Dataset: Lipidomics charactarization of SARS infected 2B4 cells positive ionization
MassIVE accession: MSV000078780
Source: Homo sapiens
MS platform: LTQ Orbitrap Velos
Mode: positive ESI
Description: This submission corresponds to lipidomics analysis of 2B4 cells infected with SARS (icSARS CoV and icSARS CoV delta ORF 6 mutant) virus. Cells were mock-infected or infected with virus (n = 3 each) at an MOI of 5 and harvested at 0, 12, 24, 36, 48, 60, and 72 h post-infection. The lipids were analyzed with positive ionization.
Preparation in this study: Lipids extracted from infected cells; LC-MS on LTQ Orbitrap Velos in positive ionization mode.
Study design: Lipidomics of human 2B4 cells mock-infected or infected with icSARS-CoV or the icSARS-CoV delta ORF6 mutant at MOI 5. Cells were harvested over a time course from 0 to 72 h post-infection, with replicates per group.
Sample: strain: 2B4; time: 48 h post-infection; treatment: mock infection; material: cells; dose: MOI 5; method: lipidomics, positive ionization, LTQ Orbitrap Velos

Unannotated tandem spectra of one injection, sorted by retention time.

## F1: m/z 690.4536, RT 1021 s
[184.0938, 28], [305.2892, 18], [349.3040, 6], [447.3933, 11], [505.4029, 12], [543.2391, 8], [549.5219, 13], [556.3676, 12], [587.4143, 44], [589.4135, 8], [592.5707, 9], [599.4740, 24], [603.3860, 8], [616.8183, 8], [617.4522, 44], [631.4661, 8], [634.4462, 12], [637.5529, 8], [644.4018, 8], [646.3966, 10], [647.3967, 7], [654.5750, 12], [655.4536, 42], [658.5626, 7], [660.3970, 13], [672.3344, 100], [673.3314, 99], [681.4380, 7]

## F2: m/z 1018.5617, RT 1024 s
[493.2891, 51], [549.4017, 64], [551.2394, 9], [700.0302, 11], [711.8008, 8], [758.4240, 13], [776.8984, 18], [777.5309, 87], [781.4268, 9], [793.7160, 11], [799.5746, 8], [833.4814, 100], [834.1163, 7], [857.4916, 12], [859.1583, 9], [871.4990, 10], [883.3942, 8], [927.4816, 9], [933.6323, 9], [948.2959, 13], [957.5019, 7], [972.3591, 9], [974.0191, 6], [975.8601, 9], [979.9086, 14], [983.4805, 17], [1000.6089, 98], [1001.6370, 39]

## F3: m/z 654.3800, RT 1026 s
[90.0261, 2], [109.0225, 4], [121.0642, 17], [133.0849, 4], [147.0798, 8], [149.0961, 2], [151.0149, 35], [151.0533, 2], [152.0184, 7], [153.0119, 100], [153.0469, 5], [163.1105, 2], [165.0902, 19], [166.0943, 2], [195.0414, 2], [197.0379, 5], [209.1161, 5], [219.1721, 1], [233.1526, 14], [234.1565, 4], [247.2043, 23], [248.2091, 4], [259.1682, 18], [260.1711, 2], [273.2229, 1], [285.0893, 3], [291.2305, 33], [292.2337, 5]

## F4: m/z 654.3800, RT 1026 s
[151.0038, 17], [152.9637, 39], [165.0691, 12], [197.0092, 8], [209.0890, 17], [241.0384, 8], [247.1852, 14], [253.1680, 8], [259.1454, 25], [283.0886, 14], [284.1178, 8], [285.0654, 49], [291.2249, 58], [292.2153, 19], [329.1248, 19], [335.2477, 40], [336.2540, 13], [379.2621, 7], [509.2574, 11], [510.2420, 33], [511.2485, 100], [512.3228, 8], [518.4238, 8], [597.3927, 13], [598.3852, 16], [636.3871, 38], [637.3924, 98], [638.4061, 8]

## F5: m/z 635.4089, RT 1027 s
[239.1273, 22], [252.1543, 20], [283.1661, 9], [292.1667, 9], [296.1723, 49], [310.2169, 20], [312.1812, 13], [340.2185, 47], [378.3175, 10], [383.2833, 20], [396.2992, 27], [424.3186, 11], [427.3242, 29], [440.3211, 18], [441.3428, 37], [471.3365, 68], [484.3673, 100], [487.3228, 12], [500.3829, 12], [501.3379, 21], [515.3308, 10], [528.3946, 18], [529.3774, 15], [544.3983, 31], [559.3704, 31], [572.3695, 30], [617.4872, 29], [618.4324, 61]

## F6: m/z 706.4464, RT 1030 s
[183.9920, 10], [191.0193, 2], [209.0174, 2], [235.0324, 9], [249.1126, 2], [255.0793, 2], [259.1041, 1], [261.1667, 2], [279.0780, 5], [291.1539, 3], [299.1864, 2], [305.2104, 12], [323.0972, 3], [331.2596, 2], [335.2604, 2], [341.1069, 1], [349.2293, 7], [549.3165, 7], [563.3680, 1], [599.2946, 2], [615.3447, 5], [633.3691, 7], [637.4120, 9], [655.4014, 8], [671.4379, 16], [688.4573, 8], [689.4481, 100], [690.2994, 2]

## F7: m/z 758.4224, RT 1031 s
[184.0109, 22], [281.0729, 3], [289.1260, 4], [339.9913, 3], [392.3223, 1], [475.3362, 1], [493.2537, 100], [494.1036, 1], [503.0902, 1], [529.4844, 3], [573.3433, 13], [604.6920, 1], [617.5410, 3], [625.4909, 1], [643.2941, 3], [685.4207, 3], [723.4927, 3], [740.4319, 12], [741.4131, 99], [742.4288, 2]

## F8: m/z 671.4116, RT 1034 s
[209.0365, 2], [219.0886, 3], [237.0536, 8], [259.1293, 4], [277.1735, 1], [293.1085, 8], [323.1657, 8], [340.3208, 1], [347.2753, 1], [379.2198, 21], [395.2234, 2], [453.2605, 3], [461.4185, 1], [559.3093, 5], [615.3777, 100], [616.3938, 1], [633.3494, 6], [635.4276, 5], [641.3920, 1], [653.4021, 16], [654.2804, 6]

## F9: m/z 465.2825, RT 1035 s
[111.0087, 2], [149.0681, 2], [167.1134, 3], [184.1045, 2], [193.0840, 4], [195.0967, 2], [196.9946, 2], [237.1164, 5], [255.0931, 5], [283.1008, 3], [353.1924, 14], [357.2141, 2], [363.1421, 6], [365.1919, 2], [381.2482, 2], [383.1588, 6], [391.2675, 13], [395.1589, 5], [405.2018, 3], [406.3456, 2], [409.1714, 12], [419.2731, 7], [427.2787, 2], [429.2688, 6], [433.2477, 2], [437.2516, 100], [447.3078, 38], [448.2757, 7]

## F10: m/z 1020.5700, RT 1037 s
[209.0887, 2], [265.2233, 10], [266.1310, 6], [325.2013, 2], [493.3168, 24], [494.3479, 36], [495.2211, 26], [549.3849, 18], [550.3378, 36], [551.2851, 24], [609.4977, 2], [716.4066, 2], [739.4502, 2], [743.4996, 2], [759.4913, 3], [777.4631, 12], [778.4381, 63], [779.4443, 100], [794.6135, 3], [795.5464, 3], [833.4927, 7], [834.5623, 29], [835.4925, 93], [836.5497, 3], [985.6443, 5], [1001.8230, 2], [1003.4320, 74], [1004.2399, 2]

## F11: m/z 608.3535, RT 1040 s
[150.9611, 21], [165.0255, 10], [191.0405, 1], [195.0119, 6], [209.0701, 9], [235.0860, 3], [239.0337, 6], [241.0350, 2], [247.1653, 3], [253.0735, 7], [283.0579, 28], [291.2044, 27], [297.1352, 3], [317.2594, 2], [327.0636, 7], [335.2270, 13], [341.1731, 2], [371.1936, 3], [379.1917, 2], [464.2877, 1], [465.1891, 100], [466.0107, 1], [467.3069, 1], [551.3768, 2], [552.3711, 9], [590.5727, 5], [591.3459, 44], [592.0665, 2]

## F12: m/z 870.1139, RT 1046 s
[339.9720, 15], [468.1953, 1], [496.0886, 100], [514.0665, 10], [569.3187, 2], [759.5793, 2], [769.5547, 1], [834.5966, 1], [835.5583, 2], [851.6287, 3], [852.8897, 16], [853.5543, 20]

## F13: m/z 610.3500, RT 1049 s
[150.9663, 5], [151.9390, 2], [152.9591, 21], [165.0500, 9], [196.9781, 4], [209.0949, 8], [235.1241, 3], [241.0438, 4], [247.2059, 4], [253.0948, 6], [283.0694, 4], [284.1075, 3], [285.0645, 28], [291.2045, 27], [292.2505, 3], [293.2361, 2], [297.1453, 2], [329.1165, 7], [335.2415, 13], [336.2226, 2], [355.0567, 6], [373.1995, 2], [379.2935, 2], [465.2613, 4], [466.2296, 12], [467.2058, 100], [592.3105, 7], [593.3416, 50]

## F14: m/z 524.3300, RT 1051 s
[124.9451, 1], [184.0389, 100], [185.0270, 10], [186.0545, 2], [233.1319, 1], [481.2672, 1], [505.3659, 25], [506.3732, 15]

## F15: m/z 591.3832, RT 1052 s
[208.1166, 9], [239.0906, 19], [252.1752, 9], [264.1800, 7], [266.1783, 6], [283.1797, 10], [292.1793, 6], [296.2123, 49], [334.1621, 16], [339.2452, 9], [380.2886, 10], [383.2959, 18], [396.3056, 8], [397.3103, 7], [410.3073, 8], [427.3060, 48], [440.3465, 100], [443.2734, 10], [456.3546, 7], [457.3088, 17], [471.3193, 9], [484.4085, 10], [485.3850, 26], [500.3790, 18], [515.3486, 47], [528.3449, 23], [573.4260, 13], [574.4187, 46]

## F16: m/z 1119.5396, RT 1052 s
[116.9694, 5], [119.8349, 5], [125.0481, 4], [133.0635, 9], [135.0798, 29], [139.0717, 13], [147.0803, 10], [151.0718, 27], [153.0874, 9], [163.0755, 7], [165.0886, 11], [173.0951, 18], [191.1073, 5], [197.8408, 5], [209.1163, 32], [221.1163, 22], [291.0436, 6], [309.3786, 5], [325.1750, 8], [331.8495, 6], [1075.5411, 8], [1119.5394, 100]

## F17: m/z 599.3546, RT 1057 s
[159.0272, 1], [175.1180, 2], [183.9935, 1], [203.0506, 1], [205.0412, 2], [219.0186, 1], [221.0424, 16], [277.0731, 2], [295.2125, 1], [305.1259, 3], [313.2840, 3], [323.1346, 5], [333.2484, 1], [347.2036, 4], [377.2760, 2], [395.2052, 9], [405.1999, 1], [437.2318, 36], [513.3917, 1], [543.2936, 100], [544.3906, 2], [553.3880, 1], [581.2496, 8], [582.4051, 5], [599.3608, 7]

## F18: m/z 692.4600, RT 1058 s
[184.0048, 48], [184.9229, 2], [191.0399, 1], [235.0586, 5], [279.1943, 1], [291.1708, 6], [335.1611, 3], [367.2265, 1], [545.3917, 4], [549.2725, 4], [551.4488, 2], [562.4413, 6], [563.3175, 19], [578.4034, 2], [581.3120, 2], [599.4924, 2], [600.4414, 5], [601.3774, 41], [615.4576, 2], [618.4071, 23], [619.3903, 100], [632.4987, 4], [639.4453, 2], [646.4335, 2], [656.4617, 3], [657.4487, 32], [674.3999, 17], [675.4218, 79]

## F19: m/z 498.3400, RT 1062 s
[104.0756, 7], [105.0930, 3], [184.0235, 27], [185.0043, 11], [186.0321, 5], [441.2232, 3], [442.3118, 2], [452.3343, 1], [478.3673, 4], [479.3394, 62], [480.3322, 100], [481.4162, 2]

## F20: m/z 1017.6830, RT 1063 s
[478.3353, 16], [496.3521, 96], [504.3356, 12], [510.3872, 8], [522.3653, 100], [536.3747, 6], [625.4785, 40], [679.4103, 7], [958.7540, 2], [999.7307, 2]

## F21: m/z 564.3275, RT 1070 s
[150.9597, 13], [165.0434, 4], [195.0004, 2], [209.0603, 8], [238.9980, 3], [247.1656, 1], [253.0701, 2], [283.0562, 10], [291.2122, 6], [297.1094, 2], [327.0669, 4], [335.2300, 5], [421.1496, 100], [547.2952, 26]

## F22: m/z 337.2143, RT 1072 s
[107.0601, 4], [145.0168, 1], [149.0495, 5], [184.1473, 1], [198.1460, 1], [201.1013, 16], [212.1547, 1], [221.2487, 2], [226.1858, 2], [229.1376, 3], [235.2014, 1], [239.1582, 1], [240.2838, 2], [252.2112, 1], [253.1732, 2], [254.2593, 1], [263.1651, 1], [267.1744, 2], [279.1661, 2], [280.2911, 2], [281.1501, 100], [295.2042, 2], [301.2606, 17], [302.2663, 8], [309.2072, 9], [318.3162, 1], [319.2747, 49], [320.2936, 22]

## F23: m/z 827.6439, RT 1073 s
[291.1609, 1], [478.3989, 5], [496.3127, 100], [497.3534, 7], [498.3625, 6], [519.5335, 1], [627.7314, 6], [628.5736, 47], [641.6555, 1], [642.6148, 5], [643.6251, 1], [705.6324, 1], [726.5936, 2], [729.6804, 2], [740.5565, 2], [751.7751, 2], [768.5302, 2], [771.4933, 1], [785.5859, 1], [792.5223, 4], [809.6053, 9], [810.4730, 24], [811.5065, 6]

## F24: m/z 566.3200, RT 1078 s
[93.0696, 1], [109.0223, 3], [121.0642, 33], [122.0678, 2], [133.0849, 2], [147.0797, 7], [149.0954, 2], [151.0149, 13], [152.0181, 4], [153.0118, 100], [153.0463, 3], [165.0901, 22], [197.0380, 4], [209.1161, 8], [247.2043, 18], [248.2083, 2], [285.0904, 2], [291.2303, 16]

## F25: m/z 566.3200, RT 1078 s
[150.9246, 2], [152.9520, 13], [165.0215, 4], [196.9908, 2], [209.0503, 8], [240.9921, 2], [253.1629, 1], [285.0406, 9], [291.1887, 5], [297.0938, 2], [329.0662, 3], [335.2068, 5], [421.1451, 2], [422.1872, 8], [423.1448, 100], [548.5103, 2], [549.2742, 27]

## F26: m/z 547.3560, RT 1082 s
[252.1646, 6], [264.2037, 5], [290.1976, 8], [292.1810, 5], [339.2674, 10], [352.2762, 10], [353.2812, 7], [357.2782, 4], [366.2767, 11], [371.2646, 8], [378.2262, 26], [383.2505, 31], [396.3162, 44], [399.2581, 15], [401.2898, 4], [411.3266, 5], [412.3303, 5], [413.2623, 18], [424.3096, 17], [427.2700, 11], [440.3715, 8], [441.3559, 77], [455.3104, 4], [456.3517, 8], [471.3248, 100], [484.3410, 30], [529.3925, 4], [530.3621, 39]

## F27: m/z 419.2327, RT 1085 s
[345.2264, 16], [363.1508, 100], [387.2291, 17], [401.2620, 6], [402.2627, 2]

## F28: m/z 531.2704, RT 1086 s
[117.0514, 3], [119.0732, 8], [133.0242, 7], [161.0620, 2], [209.0827, 2], [217.1248, 1], [235.1295, 15], [237.1602, 2], [243.0702, 7], [247.1418, 2], [249.1270, 1], [261.0889, 3], [279.0963, 4], [291.2314, 3], [307.1067, 15], [335.2432, 3], [373.1884, 8], [374.2070, 2], [387.2345, 22], [388.2467, 5], [389.3304, 100], [390.2885, 76], [390.9308, 4], [397.2159, 11], [411.1776, 20], [512.3653, 11], [513.3696, 37], [514.3771, 11]

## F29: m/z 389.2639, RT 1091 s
[129.0787, 31], [130.0758, 3], [245.1411, 1], [315.2340, 100], [315.8429, 6], [319.2127, 9], [333.1795, 4], [343.2460, 11], [371.2786, 1]

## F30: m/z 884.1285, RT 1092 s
[339.9616, 15], [482.0410, 2], [510.0864, 100], [528.0648, 9], [865.7009, 1], [867.0273, 11]

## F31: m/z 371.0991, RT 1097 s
[91.0570, 5], [149.0441, 1], [231.1006, 1], [233.1526, 1], [266.9975, 2], [268.9771, 3], [281.0502, 2], [285.0082, 31], [287.1628, 40], [299.0602, 3], [315.1574, 100], [325.2146, 3], [343.2249, 1], [353.2095, 1], [355.0679, 3]

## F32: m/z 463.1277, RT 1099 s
[95.0852, 4], [140.9949, 6], [143.1332, 3], [158.1751, 4], [186.1121, 3], [194.7687, 3], [197.0200, 20], [197.1695, 3], [251.0245, 3], [281.9742, 3], [298.2253, 3], [308.2970, 3], [315.2277, 9], [333.2359, 5], [347.2199, 5], [349.2361, 4], [351.2031, 36], [353.2012, 33], [361.2379, 4], [363.1740, 3], [375.2824, 6], [389.1775, 100], [407.2291, 5], [417.3303, 11], [425.2401, 6], [427.2397, 5], [431.3070, 9], [435.3222, 11]

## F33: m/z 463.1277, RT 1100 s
[196.9378, 15], [309.3167, 3], [333.1803, 3], [347.2769, 5], [351.1059, 3], [361.3133, 5], [363.2849, 4], [375.2021, 3], [379.2920, 3], [381.3052, 7], [388.3569, 5], [389.1569, 100], [393.3114, 6], [403.3635, 3], [406.2310, 4], [407.2007, 30], [417.3260, 18], [420.2943, 8], [425.2261, 8], [427.2021, 20], [428.2411, 3], [431.2384, 18], [433.2562, 4], [435.2852, 13], [444.3954, 10], [445.2540, 46], [446.1479, 12], [454.4792, 7]

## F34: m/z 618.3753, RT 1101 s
[177.0153, 4], [235.1272, 4], [279.3050, 5], [289.1675, 7], [291.2408, 7], [335.2747, 5], [336.3253, 4], [341.2481, 5], [364.3060, 4], [382.3317, 4], [433.2589, 5], [461.3055, 5], [475.2889, 7], [529.3462, 6], [530.4456, 5], [531.2980, 42], [562.3053, 7], [572.3630, 4], [573.3897, 12], [574.4772, 5], [575.4378, 8], [582.4629, 4], [583.4083, 8], [588.4125, 6], [599.8727, 10], [600.4852, 31], [601.4044, 100], [609.2203, 5]

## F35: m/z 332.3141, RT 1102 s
[106.0788, 1], [118.1538, 2], [122.0561, 34], [245.2474, 1], [252.2949, 1], [255.2184, 1], [262.2781, 1], [270.3217, 2], [271.2923, 4], [276.1724, 1], [284.2835, 56], [285.2552, 1], [288.2559, 1], [295.2802, 1], [296.2251, 2], [297.2684, 1], [313.3185, 1], [314.3037, 35], [315.3135, 2], [332.3174, 100]

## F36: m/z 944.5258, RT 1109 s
[493.3141, 7], [549.3679, 42], [576.6289, 8], [609.3304, 8], [630.2408, 8], [684.4966, 18], [703.3250, 57], [759.5665, 18], [777.7271, 11], [793.5503, 26], [808.4382, 9], [827.8452, 8], [833.5329, 100], [838.6031, 8], [853.5708, 11], [859.5335, 8], [860.5206, 7], [868.8595, 10], [870.7993, 8], [884.7094, 15], [888.4987, 17], [908.4417, 10], [909.4470, 33], [912.5121, 9], [925.7252, 11], [926.7148, 44], [927.5873, 90], [935.6506, 11]

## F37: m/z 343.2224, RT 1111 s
[213.0749, 2], [217.1056, 3], [231.1561, 4], [233.0847, 8], [240.2182, 11], [243.1744, 4], [247.1411, 3], [259.1277, 5], [261.2291, 4], [268.9200, 8], [273.1077, 4], [281.2445, 3], [282.2532, 2], [283.1391, 4], [285.2046, 4], [286.1606, 10], [287.1296, 46], [297.1604, 9], [299.2569, 6], [301.2385, 9], [307.2093, 19], [311.2245, 5], [312.9824, 5], [315.2155, 88], [324.2552, 8], [325.1902, 100], [326.1085, 5], [326.9901, 17]

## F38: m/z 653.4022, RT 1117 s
[150.9402, 8], [184.0157, 21], [233.1436, 10], [259.1516, 29], [291.1475, 13], [335.1112, 22], [341.3448, 17], [369.3329, 10], [377.2409, 12], [379.2898, 9], [391.1612, 31], [468.3802, 14], [493.4586, 9], [509.2631, 8], [510.3358, 8], [511.2943, 9], [529.4009, 13], [530.4548, 12], [597.3484, 81], [598.3529, 11], [607.4590, 9], [617.4614, 11], [618.3549, 13], [623.4395, 18], [634.7839, 24], [635.4490, 100], [636.3909, 72], [637.3406, 24]

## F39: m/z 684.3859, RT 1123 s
[184.0511, 3], [341.0109, 2], [355.0586, 3], [419.3160, 9], [429.0863, 14], [475.3560, 3], [493.1913, 3], [573.2995, 23], [596.0077, 2], [611.2377, 2], [624.4407, 1], [625.3909, 1], [628.4196, 3], [631.4236, 1], [648.4627, 2], [649.3807, 2], [654.5091, 2], [666.4958, 15], [667.3941, 100], [668.8502, 2]

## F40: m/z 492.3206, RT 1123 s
[140.9867, 16], [147.8260, 17], [175.1563, 16], [184.0728, 45], [195.1357, 27], [200.9537, 20], [281.1793, 16], [306.9713, 21], [324.1060, 40], [362.1581, 32], [369.7621, 19], [379.9823, 18], [380.1681, 76], [386.3086, 46], [403.1738, 100], [418.2208, 43], [433.2722, 24], [436.2306, 40], [456.3861, 32], [483.0889, 20]

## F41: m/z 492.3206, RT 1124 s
[183.9679, 1], [300.3511, 2], [351.3395, 1], [363.1017, 3], [380.2619, 2], [385.2422, 1], [391.2801, 1], [401.2540, 1], [403.1533, 7], [418.2619, 3], [419.2000, 9], [421.3657, 4], [422.3503, 3], [432.3051, 1], [433.3404, 2], [434.3786, 1], [435.2104, 4], [436.2445, 30], [447.3186, 2], [456.3558, 8], [457.3203, 5], [474.3404, 19], [475.3027, 100], [476.0750, 4], [483.2472, 1], [484.0106, 4]

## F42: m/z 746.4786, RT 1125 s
[184.0120, 37], [272.2706, 1], [291.1948, 3], [339.3243, 1], [395.2505, 2], [451.3298, 2], [463.3060, 1], [491.4159, 1], [543.3404, 2], [559.4884, 2], [561.3323, 5], [599.3566, 54], [603.5357, 2], [605.5728, 59], [617.3438, 100], [618.3047, 2], [655.4038, 61], [656.2779, 2], [673.3483, 41], [678.4562, 2], [685.5621, 3], [703.5566, 6], [710.5159, 1], [711.4472, 60], [716.5233, 1], [728.3745, 15], [729.5182, 28], [731.0304, 4]

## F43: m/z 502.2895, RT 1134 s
[349.2553, 1], [359.1854, 2], [361.2616, 35], [431.3481, 38], [432.3467, 12], [441.2377, 44], [442.3673, 1], [443.2693, 7], [445.1635, 2], [446.2304, 1], [459.2574, 44], [483.4252, 1], [484.3248, 15], [485.3468, 100], [486.2583, 1]

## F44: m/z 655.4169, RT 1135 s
[184.0727, 6], [185.1244, 1], [259.1040, 17], [298.3689, 8], [341.3861, 1], [363.2550, 1], [371.2446, 1], [377.2560, 1], [379.3325, 1], [459.2727, 1], [487.3333, 1], [519.2723, 3], [543.2816, 2], [557.4570, 1], [581.3505, 11], [595.5929, 1], [596.9844, 2], [599.2860, 30], [600.2924, 2], [620.3168, 1], [625.6014, 2], [637.4000, 100], [638.1372, 19], [639.3212, 1]

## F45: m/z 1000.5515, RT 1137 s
[265.1112, 4], [285.1458, 2], [325.1898, 2], [327.2145, 4], [340.0342, 2], [447.4282, 1], [457.2584, 8], [459.3073, 1], [475.2582, 13], [531.6730, 1], [549.3153, 100], [550.1187, 2], [569.3918, 10], [609.3083, 1], [658.7562, 2], [741.4210, 47], [742.5134, 1], [759.3785, 57], [760.3259, 1], [793.4358, 15], [833.5046, 47], [962.7574, 1], [963.7414, 1], [964.8612, 5], [965.5242, 26], [982.4083, 5], [983.6189, 5]

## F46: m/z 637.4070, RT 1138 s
[184.0075, 1], [188.0476, 3], [203.0669, 10], [219.1194, 1], [259.1176, 100], [260.0921, 4], [379.2424, 2], [419.2371, 1], [581.3448, 18], [619.4344, 2]

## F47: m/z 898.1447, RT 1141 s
[339.9475, 10], [496.0352, 2], [524.0953, 100], [542.0883, 10], [637.5018, 1], [837.5789, 2], [838.5530, 1], [881.0074, 12], [881.6926, 1]

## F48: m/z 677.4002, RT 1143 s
[184.0975, 4], [377.2680, 3], [399.2378, 2], [547.3991, 2], [548.3752, 1], [603.2484, 2], [604.4356, 3], [616.7425, 3], [617.4340, 85], [618.4241, 2], [621.4562, 6], [642.5679, 1], [647.4468, 4], [659.4173, 11], [660.4436, 100]

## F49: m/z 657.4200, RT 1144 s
[259.1519, 3], [260.1848, 3], [298.3149, 5], [299.2437, 8], [341.3676, 7], [521.3025, 3], [526.4603, 5], [533.4547, 3], [537.3314, 3], [540.4500, 6], [563.5881, 3], [572.3467, 3], [583.3096, 5], [597.2383, 13], [598.0504, 4], [599.1812, 7], [600.4484, 7], [601.3322, 18], [602.3019, 3], [611.4716, 10], [616.2905, 3], [621.3897, 5], [622.3464, 6], [623.3553, 5], [627.3733, 19], [639.3405, 100], [640.3079, 45], [641.3806, 8]

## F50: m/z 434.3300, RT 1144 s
[124.9994, 6], [184.0727, 6], [263.1606, 3], [315.2274, 1], [333.2386, 64], [334.2415, 25], [363.2491, 10], [364.2522, 4], [403.3160, 5], [404.3191, 3], [415.3164, 5], [416.3196, 2], [434.3318, 100]

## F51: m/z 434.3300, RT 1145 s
[184.0033, 2], [320.8930, 2], [322.9070, 4], [324.9772, 1], [328.3574, 4], [333.2134, 100], [334.2226, 52], [345.3274, 1], [346.2494, 2], [363.2160, 59], [364.2369, 33], [365.2477, 1], [378.1800, 6], [388.2741, 1], [398.4017, 1], [399.3109, 1], [402.2618, 2], [403.3151, 11], [404.3160, 19], [415.3284, 15], [416.3109, 35], [417.2303, 8]
